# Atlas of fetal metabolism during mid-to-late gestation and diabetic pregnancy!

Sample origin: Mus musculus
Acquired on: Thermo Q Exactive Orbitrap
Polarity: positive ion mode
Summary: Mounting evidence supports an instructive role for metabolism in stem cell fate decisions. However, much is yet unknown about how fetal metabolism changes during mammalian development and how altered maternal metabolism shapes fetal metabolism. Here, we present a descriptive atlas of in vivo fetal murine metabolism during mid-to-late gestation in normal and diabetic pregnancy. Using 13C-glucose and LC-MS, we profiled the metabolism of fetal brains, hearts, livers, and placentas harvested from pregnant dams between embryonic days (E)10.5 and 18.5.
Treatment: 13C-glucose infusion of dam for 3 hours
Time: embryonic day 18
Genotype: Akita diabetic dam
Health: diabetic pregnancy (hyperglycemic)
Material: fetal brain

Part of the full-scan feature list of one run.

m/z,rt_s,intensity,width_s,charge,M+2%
200.9208,1028,8.4e3,48,-,-
808.6616,1028,8.2e3,31,-,-
592.7247,1028,7.1e3,35,-,-
594.7280,1028,6.5e3,24,-,-
392.2864,1028,6.4e3,41,-,-
176.8999,1032,4.0e4,31,-,-
94.9397,1032,3.1e4,21,-,-
94.9269,1032,1.4e4,27,-,-
946.5745,1032,9.9e3,38,-,-
351.1306,1032,7.1e3,87,-,-
420.7511,1035,1.1e4,59,-,-
753.6476,1035,9.5e3,17,-,-
726.6830,1035,9.0e3,45,-,-
703.6705,1035,8.8e3,41,-,-
634.7152,1039,7.3e3,45,-,-
812.6706,1039,6.3e3,14,-,-
117.0660,1039,5.8e3,332,-,-
147.1683,1039,5.3e3,260,-,-
612.7590,1042,7.0e3,17,-,-
712.7144,1042,6.7e3,14,-,-
350.8471,1042,6.1e3,17,-,-
574.8039,1042,5.6e3,17,-,-
224.9122,1046,6.4e3,24,-,-
236.0730,1046,5.4e3,21,-,-
198.1233,1046,5.1e3,264,-,-
203.2230,1046,4.4e3,89,-,-
212.0673,1050,7.0e3,135,-,-
118.1005,1050,6.7e3,38,-,-
117.1388,1050,4.8e3,163,-,-
212.0745,1053,6.3e3,38,-,-
114.0551,1053,6.2e3,336,-,-
235.1170,1053,5.8e3,319,-,-
552.7380,1053,5.2e3,24,-,-
838.6119,1056,7.0e3,17,-,-
118.0727,1056,6.8e3,156,-,-
960.5493,1056,4.7e3,14,-,-
196.1178,1056,4.6e3,34,-,-
200.1643,1056,4.4e3,82,-,-
776.6111,1060,7.5e3,14,-,-
578.6962,1060,6.4e3,17,-,-
